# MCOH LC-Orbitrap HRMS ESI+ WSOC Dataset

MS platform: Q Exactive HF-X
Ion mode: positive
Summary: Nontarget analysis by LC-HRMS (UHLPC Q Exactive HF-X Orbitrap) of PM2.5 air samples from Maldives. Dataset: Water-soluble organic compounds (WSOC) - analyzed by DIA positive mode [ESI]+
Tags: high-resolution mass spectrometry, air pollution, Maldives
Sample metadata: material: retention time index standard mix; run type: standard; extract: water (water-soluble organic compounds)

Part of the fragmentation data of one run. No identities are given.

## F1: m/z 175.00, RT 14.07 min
pk 55.055 64
pk 58.065 33
pk 59.061 45
pk 62.929 84
pk 64.927 40
pk 65.039 36
pk 67.054 24
pk 81.077 31
pk 83.093 81
pk 91.059 54
pk 95.053 26
pk 100.115 43
pk 105.071 25
pk 118.086 91
pk 119.049 29
pk 135.044 36
pk 138.993 100
pk 140.991 44

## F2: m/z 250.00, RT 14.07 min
pk 53.039 25
pk 55.055 28
pk 57.070 26
pk 59.061 100
pk 65.039 37
pk 67.054 21
pk 79.059 28
pk 81.077 25
pk 91.059 68
pk 93.074 32
pk 95.053 30
pk 95.090 26
pk 105.046 19
pk 115.054 24
pk 119.049 35
pk 127.015 51
pk 164.920 21
pk 214.180 25

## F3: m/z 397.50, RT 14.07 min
pk 55.055 5
pk 59.061 100
pk 67.054 4
pk 69.070 8
pk 71.086 4
pk 79.059 7
pk 81.077 4
pk 91.059 15
pk 96.085 8
pk 101.062 5
pk 114.091 15
pk 119.049 25
pk 128.954 8
pk 164.921 10
pk 244.227 7
pk 306.264 12
pk 322.249 6
pk 340.259 6

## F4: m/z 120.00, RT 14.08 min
pk 53.003 8
pk 55.055 18
pk 58.029 12
pk 58.065 100
pk 59.049 82
pk 59.061 22
pk 59.073 76
pk 60.045 55
pk 62.929 17
pk 65.039 9
pk 67.054 10
pk 69.070 18
pk 79.059 11
pk 91.059 16
pk 95.065 13
pk 98.988 36
pk 100.079 26
pk 118.086 51

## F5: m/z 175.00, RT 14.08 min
pk 55.055 63
pk 58.065 31
pk 59.061 40
pk 62.929 85
pk 64.927 40
pk 65.039 33
pk 67.054 26
pk 81.077 33
pk 83.093 84
pk 91.059 51
pk 93.074 25
pk 95.053 25
pk 100.115 41
pk 118.086 86
pk 119.049 25
pk 135.044 39
pk 138.993 100
pk 140.991 43

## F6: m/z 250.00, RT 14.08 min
pk 53.039 26
pk 55.055 30
pk 57.070 27
pk 59.061 100
pk 65.039 40
pk 67.054 23
pk 79.059 33
pk 81.077 26
pk 91.059 72
pk 93.074 37
pk 95.053 33
pk 95.090 29
pk 105.046 23
pk 115.054 27
pk 119.049 37
pk 127.015 60
pk 164.920 24
pk 214.180 22

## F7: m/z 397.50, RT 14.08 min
pk 55.055 6
pk 59.061 100
pk 67.054 4
pk 69.070 8
pk 79.059 7
pk 81.077 5
pk 91.059 15
pk 96.085 8
pk 101.062 5
pk 102.094 7
pk 114.091 15
pk 119.049 26
pk 128.954 8
pk 164.921 9
pk 244.227 9
pk 306.264 17
pk 322.249 6
pk 340.259 6

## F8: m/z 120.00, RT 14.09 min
pk 55.055 18
pk 58.029 15
pk 58.065 100
pk 59.049 72
pk 59.061 24
pk 59.073 76
pk 60.045 55
pk 62.929 19
pk 64.927 10
pk 65.039 9
pk 67.054 11
pk 69.070 17
pk 79.059 12
pk 91.059 17
pk 95.065 14
pk 98.988 38
pk 100.079 30
pk 118.086 58

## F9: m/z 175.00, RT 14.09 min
pk 55.055 47
pk 58.065 23
pk 59.061 34
pk 62.929 78
pk 64.927 36
pk 65.039 24
pk 67.054 18
pk 81.077 23
pk 83.093 66
pk 91.059 34
pk 93.074 18
pk 95.053 18
pk 95.090 17
pk 100.116 32
pk 118.086 67
pk 135.044 27
pk 138.993 100
pk 140.991 44

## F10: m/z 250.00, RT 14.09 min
pk 53.039 29
pk 55.055 31
pk 57.070 24
pk 59.061 100
pk 65.039 39
pk 67.054 23
pk 79.059 33
pk 81.077 28
pk 91.059 73
pk 93.074 33
pk 95.053 34
pk 95.090 28
pk 102.094 21
pk 105.046 21
pk 115.054 28
pk 119.049 35
pk 127.015 57
pk 164.920 22

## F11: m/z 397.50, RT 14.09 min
pk 55.055 6
pk 59.061 100
pk 69.070 8
pk 79.059 8
pk 81.077 7
pk 84.087 7
pk 91.059 17
pk 96.085 8
pk 101.062 6
pk 102.094 18
pk 114.091 15
pk 119.049 30
pk 128.954 8
pk 164.921 8
pk 244.227 8
pk 306.264 16
pk 322.249 6
pk 340.259 5

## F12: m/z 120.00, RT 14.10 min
pk 53.039 8
pk 55.055 20
pk 58.029 18
pk 58.065 100
pk 59.049 81
pk 59.061 23
pk 59.073 74
pk 60.045 60
pk 62.929 16
pk 65.039 9
pk 67.054 11
pk 69.070 17
pk 79.059 14
pk 91.059 20
pk 95.065 13
pk 98.988 41
pk 100.079 38
pk 118.086 59

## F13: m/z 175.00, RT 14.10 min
pk 55.055 61
pk 58.065 32
pk 59.061 41
pk 62.929 100
pk 64.927 48
pk 65.039 36
pk 67.054 25
pk 81.077 33
pk 83.093 82
pk 91.059 51
pk 93.074 25
pk 95.053 27
pk 100.115 39
pk 105.071 23
pk 118.086 83
pk 135.044 40
pk 138.993 100
pk 140.991 44

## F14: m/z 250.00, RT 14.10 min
pk 53.039 27
pk 55.055 28
pk 57.070 24
pk 59.061 100
pk 65.039 41
pk 67.054 24
pk 79.059 34
pk 81.077 34
pk 91.059 74
pk 93.074 38
pk 95.053 34
pk 95.090 30
pk 102.094 43
pk 105.046 23
pk 115.054 28
pk 119.049 37
pk 127.015 62
pk 128.953 22

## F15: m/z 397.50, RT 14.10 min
pk 55.055 6
pk 59.061 100
pk 67.054 5
pk 69.070 8
pk 79.059 8
pk 81.077 9
pk 84.087 13
pk 91.059 18
pk 96.085 7
pk 101.062 6
pk 102.094 31
pk 114.091 13
pk 119.049 31
pk 128.953 6
pk 164.921 7
pk 244.227 7
pk 306.264 14
pk 322.249 5

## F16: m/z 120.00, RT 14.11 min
pk 53.003 8
pk 55.055 21
pk 58.029 15
pk 58.065 100
pk 59.049 75
pk 59.061 26
pk 59.073 76
pk 60.045 61
pk 62.929 20
pk 65.039 9
pk 67.054 12
pk 69.070 18
pk 79.059 12
pk 91.059 18
pk 95.065 14
pk 98.988 40
pk 100.079 32
pk 118.086 56

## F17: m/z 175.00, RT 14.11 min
pk 55.055 60
pk 58.065 29
pk 59.061 37
pk 62.929 78
pk 64.927 37
pk 65.039 36
pk 81.077 28
pk 83.093 84
pk 91.059 48
pk 93.074 25
pk 95.053 25
pk 100.115 36
pk 105.071 23
pk 107.050 23
pk 118.086 78
pk 135.044 36
pk 138.993 100
pk 140.991 44

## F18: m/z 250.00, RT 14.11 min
pk 53.039 27
pk 55.055 27
pk 57.070 22
pk 59.061 100
pk 65.039 35
pk 67.054 21
pk 79.059 33
pk 81.077 34
pk 91.059 65
pk 93.074 31
pk 95.053 32
pk 95.090 28
pk 102.094 66
pk 105.046 20
pk 115.054 27
pk 119.049 30
pk 123.117 27
pk 127.015 54

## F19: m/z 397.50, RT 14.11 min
pk 55.055 7
pk 58.065 7
pk 59.061 100
pk 67.054 6
pk 69.070 9
pk 79.059 10
pk 81.077 14
pk 84.087 23
pk 91.059 17
pk 96.085 8
pk 101.062 7
pk 102.094 56
pk 114.091 14
pk 119.049 31
pk 128.953 8
pk 164.921 8
pk 244.227 5
pk 306.264 11

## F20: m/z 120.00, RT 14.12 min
pk 55.055 17
pk 58.029 12
pk 58.065 100
pk 59.049 70
pk 59.061 25
pk 59.073 74
pk 60.045 58
pk 62.929 18
pk 65.039 8
pk 67.054 12
pk 69.070 15
pk 79.059 10
pk 81.077 8
pk 91.059 16
pk 95.065 11
pk 98.988 36
pk 100.079 25
pk 118.086 51

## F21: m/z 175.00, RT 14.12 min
pk 55.055 73
pk 58.065 36
pk 59.061 52
pk 62.929 99
pk 64.927 47
pk 65.039 40
pk 79.059 31
pk 81.077 37
pk 83.093 96
pk 91.059 58
pk 95.053 32
pk 100.115 47
pk 105.071 31
pk 107.050 30
pk 118.086 94
pk 135.044 40
pk 138.993 100
pk 140.991 46

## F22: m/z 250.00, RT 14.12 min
pk 53.039 27
pk 55.055 24
pk 59.061 97
pk 65.039 37
pk 67.054 23
pk 79.059 36
pk 81.077 38
pk 91.059 64
pk 93.074 36
pk 95.053 34
pk 95.090 31
pk 102.094 100
pk 115.054 27
pk 119.049 30
pk 123.117 39
pk 127.015 60
pk 164.920 22
pk 209.060 25

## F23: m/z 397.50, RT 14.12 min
pk 55.055 6
pk 58.065 9
pk 59.061 100
pk 67.054 6
pk 69.070 9
pk 79.059 10
pk 81.077 17
pk 84.087 28
pk 91.059 15
pk 96.085 7
pk 101.062 9
pk 102.094 73
pk 114.091 15
pk 119.049 26
pk 123.117 6
pk 128.953 7
pk 164.921 8
pk 306.264 8

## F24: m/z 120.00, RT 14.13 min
pk 55.055 19
pk 58.029 14
pk 58.065 100
pk 59.049 77
pk 59.061 23
pk 59.073 76
pk 60.045 62
pk 62.929 16
pk 65.039 10
pk 67.054 11
pk 69.070 18
pk 79.059 13
pk 81.077 8
pk 91.059 17
pk 95.065 13
pk 98.987 42
pk 100.079 30
pk 118.086 54

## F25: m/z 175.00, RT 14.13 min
pk 55.055 59
pk 58.065 31
pk 59.061 39
pk 62.929 100
pk 64.927 43
pk 65.039 36
pk 79.059 21
pk 81.077 31
pk 83.093 79
pk 91.059 47
pk 93.074 23
pk 95.053 24
pk 100.115 35
pk 105.071 23
pk 118.086 79
pk 135.044 32
pk 138.993 77
pk 140.991 37

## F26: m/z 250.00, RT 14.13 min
pk 53.039 27
pk 55.055 25
pk 59.061 92
pk 65.039 32
pk 67.054 22
pk 79.059 30
pk 81.077 34
pk 91.059 54
pk 93.074 27
pk 95.053 31
pk 95.090 25
pk 102.094 100
pk 105.046 18
pk 115.054 20
pk 119.049 21
pk 123.117 37
pk 127.015 47
pk 209.060 53

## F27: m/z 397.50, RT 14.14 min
pk 55.055 7
pk 58.065 10
pk 59.061 100
pk 67.054 8
pk 69.070 10
pk 79.059 11
pk 81.077 21
pk 84.087 38
pk 91.059 15
pk 96.085 8
pk 101.062 9
pk 102.094 96
pk 114.091 16
pk 119.049 24
pk 123.117 7
pk 128.953 9
pk 164.921 10
pk 306.263 6

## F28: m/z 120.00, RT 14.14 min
pk 55.055 19
pk 58.029 15
pk 58.065 100
pk 59.049 79
pk 59.061 24
pk 59.073 79
pk 60.045 61
pk 62.929 18
pk 65.039 9
pk 67.054 14
pk 69.070 19
pk 79.059 15
pk 81.077 9
pk 91.059 19
pk 95.065 15
pk 98.987 42
pk 100.079 30
pk 118.086 59

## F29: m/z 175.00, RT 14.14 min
pk 55.055 58
pk 58.065 25
pk 59.061 38
pk 62.929 71
pk 64.927 34
pk 65.039 38
pk 81.077 31
pk 83.093 80
pk 91.059 47
pk 93.074 24
pk 95.053 26
pk 100.115 40
pk 105.071 24
pk 118.086 86
pk 135.044 36
pk 138.993 100
pk 140.991 47
pk 149.023 30

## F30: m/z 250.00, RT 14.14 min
pk 53.039 29
pk 55.055 23
pk 59.061 88
pk 65.039 33
pk 67.054 22
pk 79.059 30
pk 81.077 37
pk 91.059 51
pk 93.074 29
pk 95.053 36
pk 95.090 26
pk 102.094 100
pk 105.046 25
pk 115.054 20
pk 123.117 37
pk 127.015 45
pk 152.062 28
pk 209.060 95
